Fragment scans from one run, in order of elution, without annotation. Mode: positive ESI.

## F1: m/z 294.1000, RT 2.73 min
{"mz": [248.085, 247.103, 161.031, 160.075, 133.064, 132.039],
 "intensity": [106, 79, 618, 999, 81, 167]}

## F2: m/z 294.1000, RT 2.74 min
{"mz": [248.170, 247.155, 161.106, 160.088, 133.140, 132.122],
 "intensity": [88, 67, 552, 999, 75, 175]}

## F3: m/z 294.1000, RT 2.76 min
{"mz": [248.164, 247.190, 161.074, 160.098, 133.087, 132.111],
 "intensity": [110, 69, 707, 999, 87, 174]}

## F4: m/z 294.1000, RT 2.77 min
{"mz": [248.153, 247.128, 161.065, 160.072, 133.076, 132.103],
 "intensity": [109, 60, 730, 999, 101, 185]}

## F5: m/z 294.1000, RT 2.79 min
{"mz": [248.139, 247.131, 161.070, 160.076, 133.070, 132.091],
 "intensity": [97, 57, 648, 999, 83, 175]}

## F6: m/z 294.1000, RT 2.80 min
{"mz": [248.156, 247.103, 161.046, 160.082, 133.075, 132.074],
 "intensity": [118, 62, 722, 999, 92, 187]}

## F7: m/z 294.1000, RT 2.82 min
{"mz": [248.159, 247.125, 161.075, 160.077, 133.103, 132.079],
 "intensity": [100, 73, 554, 999, 66, 168]}

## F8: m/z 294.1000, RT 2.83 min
{"mz": [248.112, 247.106, 161.055, 160.053, 133.069, 132.088],
 "intensity": [113, 66, 742, 999, 93, 172]}

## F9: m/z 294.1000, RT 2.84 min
{"mz": [248.143, 247.096, 161.047, 160.058, 133.062, 132.069],
 "intensity": [94, 69, 671, 999, 87, 189]}

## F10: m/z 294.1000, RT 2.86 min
{"mz": [248.168, 247.153, 161.113, 160.070, 133.107, 132.122],
 "intensity": [91, 81, 601, 999, 83, 191]}

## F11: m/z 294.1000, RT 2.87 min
{"mz": [248.131, 247.151, 161.079, 160.112, 133.135, 132.107],
 "intensity": [96, 64, 704, 999, 86, 181]}

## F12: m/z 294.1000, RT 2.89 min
{"mz": [248.124, 247.110, 161.069, 160.044, 133.086, 132.084],
 "intensity": [101, 72, 646, 999, 85, 165]}

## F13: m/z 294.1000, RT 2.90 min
{"mz": [248.154, 247.178, 161.079, 160.085, 133.111, 132.096],
 "intensity": [84, 62, 544, 999, 64, 166]}

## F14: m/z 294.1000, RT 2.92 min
{"mz": [248.196, 247.161, 161.058, 160.096, 133.087, 132.119],
 "intensity": [109, 58, 691, 999, 93, 186]}

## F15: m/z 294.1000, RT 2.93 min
{"mz": [248.109, 247.104, 161.058, 160.094, 133.084, 132.093],
 "intensity": [86, 68, 585, 999, 73, 174]}

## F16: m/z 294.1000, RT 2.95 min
{"mz": [248.151, 247.136, 161.081, 160.102, 133.109, 132.086],
 "intensity": [86, 67, 609, 999, 82, 186]}

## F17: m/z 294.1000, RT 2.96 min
{"mz": [248.172, 247.148, 161.067, 160.095, 133.081, 132.090],
 "intensity": [86, 61, 555, 999, 66, 176]}

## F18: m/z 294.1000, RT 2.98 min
{"mz": [248.156, 247.097, 161.054, 160.077, 133.078, 132.084],
 "intensity": [95, 62, 574, 999, 83, 170]}

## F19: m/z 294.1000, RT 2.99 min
{"mz": [248.174, 247.203, 161.078, 160.076, 133.130, 132.127],
 "intensity": [126, 64, 727, 999, 108, 190]}

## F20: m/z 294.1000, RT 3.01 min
{"mz": [248.164, 247.139, 161.070, 160.048, 133.077, 132.094],
 "intensity": [107, 72, 722, 999, 102, 183]}

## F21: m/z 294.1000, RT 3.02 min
{"mz": [248.115, 247.134, 161.047, 160.091, 133.073, 132.077],
 "intensity": [101, 69, 665, 999, 84, 174]}

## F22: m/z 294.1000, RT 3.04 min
{"mz": [248.136, 247.121, 161.041, 160.095, 133.117, 132.070],
 "intensity": [88, 86, 482, 999, 71, 182]}

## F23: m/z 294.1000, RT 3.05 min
{"mz": [248.114, 247.133, 161.050, 160.102, 133.081, 132.073],
 "intensity": [122, 56, 733, 999, 95, 172]}

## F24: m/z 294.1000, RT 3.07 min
{"mz": [248.130, 247.133, 161.062, 160.057, 133.086, 132.095],
 "intensity": [75, 82, 539, 999, 70, 174]}

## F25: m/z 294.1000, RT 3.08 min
{"mz": [248.157, 247.129, 161.063, 160.079, 133.112, 132.088],
 "intensity": [125, 66, 781, 999, 104, 181]}

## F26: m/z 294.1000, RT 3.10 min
{"mz": [248.112, 247.093, 161.034, 160.053, 133.056, 132.064],
 "intensity": [78, 66, 555, 999, 72, 165]}

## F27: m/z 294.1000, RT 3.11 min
{"mz": [248.139, 247.121, 161.063, 160.081, 133.119, 132.072],
 "intensity": [125, 55, 758, 999, 103, 192]}

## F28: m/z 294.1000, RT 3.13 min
{"mz": [248.152, 247.142, 161.081, 160.064, 133.095, 132.101],
 "intensity": [135, 72, 784, 999, 105, 175]}

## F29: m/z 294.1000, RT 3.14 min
{"mz": [248.119, 247.083, 161.040, 160.051, 133.077, 132.071],
 "intensity": [97, 72, 663, 999, 84, 184]}

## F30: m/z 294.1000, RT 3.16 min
{"mz": [248.137, 247.110, 161.075, 160.093, 133.070, 132.095],
 "intensity": [102, 78, 646, 999, 83, 188]}

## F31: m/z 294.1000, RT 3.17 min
{"mz": [248.137, 247.118, 161.057, 160.091, 132.078],
 "intensity": [75, 79, 523, 999, 171]}

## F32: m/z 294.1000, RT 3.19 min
{"mz": [248.117, 247.151, 161.059, 160.038, 133.109, 132.113],
 "intensity": [116, 59, 775, 999, 106, 181]}

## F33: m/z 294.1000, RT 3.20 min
{"mz": [248.093, 247.152, 161.019, 160.051, 133.069, 132.081],
 "intensity": [109, 67, 768, 999, 100, 183]}

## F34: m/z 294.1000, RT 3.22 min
{"mz": [248.088, 247.124, 161.040, 160.065, 133.033, 132.075],
 "intensity": [79, 86, 475, 999, 55, 189]}

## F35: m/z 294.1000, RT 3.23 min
{"mz": [248.141, 247.135, 161.078, 160.056, 133.105, 132.122],
 "intensity": [95, 67, 607, 999, 76, 177]}

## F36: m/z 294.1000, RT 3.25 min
{"mz": [248.179, 247.165, 161.088, 160.125, 133.132, 132.130],
 "intensity": [106, 66, 727, 999, 92, 182]}

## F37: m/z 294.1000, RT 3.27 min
{"mz": [248.147, 247.133, 161.061, 160.083, 133.067, 132.087],
 "intensity": [116, 58, 704, 999, 85, 177]}

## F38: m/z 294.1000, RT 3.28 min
{"mz": [248.136, 247.129, 161.055, 160.062, 133.117, 132.093],
 "intensity": [75, 72, 519, 999, 63, 177]}

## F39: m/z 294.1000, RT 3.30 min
{"mz": [248.115, 247.126, 161.076, 160.066, 133.100, 132.118],
 "intensity": [126, 55, 722, 999, 97, 174]}

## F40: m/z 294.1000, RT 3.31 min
{"mz": [248.123, 247.130, 161.047, 160.045, 133.086, 132.061],
 "intensity": [124, 61, 730, 999, 91, 166]}

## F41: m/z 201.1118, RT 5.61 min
{"mz": [183.084, 147.090, 129.090, 111.080],
 "intensity": [999, 70, 997, 309]}

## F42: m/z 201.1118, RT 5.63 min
{"mz": [183.063, 147.120, 129.088, 111.090],
 "intensity": [978, 49, 999, 279]}

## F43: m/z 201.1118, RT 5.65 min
{"mz": [183.069, 147.053, 129.062, 111.078],
 "intensity": [999, 76, 998, 281]}

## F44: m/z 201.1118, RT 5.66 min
{"mz": [183.090, 147.077, 129.068, 111.101],
 "intensity": [999, 75, 925, 301]}

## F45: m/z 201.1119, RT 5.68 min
{"mz": [183.133, 147.074, 129.065, 111.119],
 "intensity": [999, 67, 931, 283]}

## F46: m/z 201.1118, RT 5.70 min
{"mz": [183.137, 147.093, 129.089, 111.075, 101.086],
 "intensity": [999, 71, 993, 279, 42]}

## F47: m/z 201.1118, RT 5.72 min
{"mz": [183.121, 147.100, 129.087, 111.100],
 "intensity": [998, 62, 999, 332]}

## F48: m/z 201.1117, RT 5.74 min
{"mz": [183.066, 147.067, 129.084, 111.095],
 "intensity": [942, 76, 999, 296]}

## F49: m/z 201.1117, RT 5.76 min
{"mz": [183.094, 147.064, 129.063, 111.068, 101.087],
 "intensity": [995, 74, 999, 287, 45]}

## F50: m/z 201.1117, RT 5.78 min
{"mz": [183.116, 147.052, 129.060, 111.060, 101.119],
 "intensity": [999, 71, 969, 288, 43]}

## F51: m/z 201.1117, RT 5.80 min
{"mz": [183.099, 147.073, 129.086, 111.119],
 "intensity": [999, 78, 986, 279]}

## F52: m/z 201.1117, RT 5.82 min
{"mz": [183.051, 147.182, 129.059, 111.053, 101.121],
 "intensity": [995, 70, 999, 296, 51]}

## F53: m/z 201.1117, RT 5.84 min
{"mz": [183.122, 147.075, 129.059, 111.065, 101.094],
 "intensity": [999, 67, 998, 276, 41]}

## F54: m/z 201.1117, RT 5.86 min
{"mz": [183.115, 147.091, 129.076, 111.101, 101.138],
 "intensity": [935, 70, 999, 282, 42]}

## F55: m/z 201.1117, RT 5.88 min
{"mz": [183.134, 147.092, 129.077, 111.105],
 "intensity": [999, 79, 947, 274]}

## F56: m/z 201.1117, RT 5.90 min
{"mz": [183.110, 147.072, 129.060, 111.071, 101.107],
 "intensity": [999, 77, 991, 274, 40]}

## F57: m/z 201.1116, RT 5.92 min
{"mz": [183.079, 147.068, 129.063, 111.063, 101.125],
 "intensity": [999, 54, 967, 298, 40]}

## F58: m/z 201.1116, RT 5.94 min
{"mz": [183.079, 147.085, 129.069, 111.094],
 "intensity": [999, 75, 996, 294]}

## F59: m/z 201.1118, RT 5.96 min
{"mz": [183.103, 147.059, 129.082, 111.084, 101.094],
 "intensity": [999, 74, 998, 288, 44]}

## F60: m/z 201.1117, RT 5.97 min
{"mz": [183.079, 147.084, 129.045, 111.040],
 "intensity": [927, 60, 999, 276]}

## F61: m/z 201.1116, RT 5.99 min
{"mz": [183.119, 129.086, 111.101],
 "intensity": [999, 999, 266]}

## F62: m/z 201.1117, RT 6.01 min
{"mz": [183.097, 147.051, 129.070, 111.085, 101.125],
 "intensity": [999, 66, 996, 274, 43]}

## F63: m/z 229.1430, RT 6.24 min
{"mz": [211.154, 193.139, 147.074, 129.100],
 "intensity": [999, 114, 456, 393]}

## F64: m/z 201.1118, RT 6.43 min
{"mz": [183.104, 147.150, 129.081, 111.104],
 "intensity": [997, 72, 999, 302]}

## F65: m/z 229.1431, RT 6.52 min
{"mz": [211.125, 193.111, 147.075, 141.084, 129.101, 111.103],
 "intensity": [999, 101, 438, 44, 365, 69]}

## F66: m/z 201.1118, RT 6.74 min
{"mz": [183.097, 147.074, 129.100, 111.125],
 "intensity": [999, 60, 958, 304]}

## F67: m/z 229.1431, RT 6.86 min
{"mz": [211.114, 193.110, 147.068, 129.102, 111.074],
 "intensity": [999, 133, 440, 373, 73]}

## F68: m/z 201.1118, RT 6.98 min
{"mz": [183.121, 147.115, 129.101, 111.137],
 "intensity": [963, 75, 999, 286]}

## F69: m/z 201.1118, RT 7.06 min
{"mz": [183.100, 147.061, 129.101, 111.111, 101.094],
 "intensity": [998, 62, 999, 288, 46]}

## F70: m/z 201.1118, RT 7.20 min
{"mz": [183.085, 147.102, 129.103, 111.092],
 "intensity": [969, 84, 999, 289]}

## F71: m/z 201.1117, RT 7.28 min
{"mz": [183.085, 147.097, 129.078, 111.095],
 "intensity": [976, 74, 999, 321]}

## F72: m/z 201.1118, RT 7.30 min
{"mz": [183.094, 147.050, 129.030, 111.084, 101.104],
 "intensity": [999, 69, 979, 291, 43]}

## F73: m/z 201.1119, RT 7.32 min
{"mz": [183.130, 147.078, 129.085, 111.095, 101.134],
 "intensity": [983, 59, 999, 290, 45]}

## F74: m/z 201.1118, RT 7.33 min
{"mz": [183.100, 147.077, 129.065, 111.077],
 "intensity": [982, 76, 999, 263]}

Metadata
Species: Homo sapiens
Mass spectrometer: LTQ Orbitrap Velos (Thermo Scientific)
Sample: material: maternal plasma
Dataset: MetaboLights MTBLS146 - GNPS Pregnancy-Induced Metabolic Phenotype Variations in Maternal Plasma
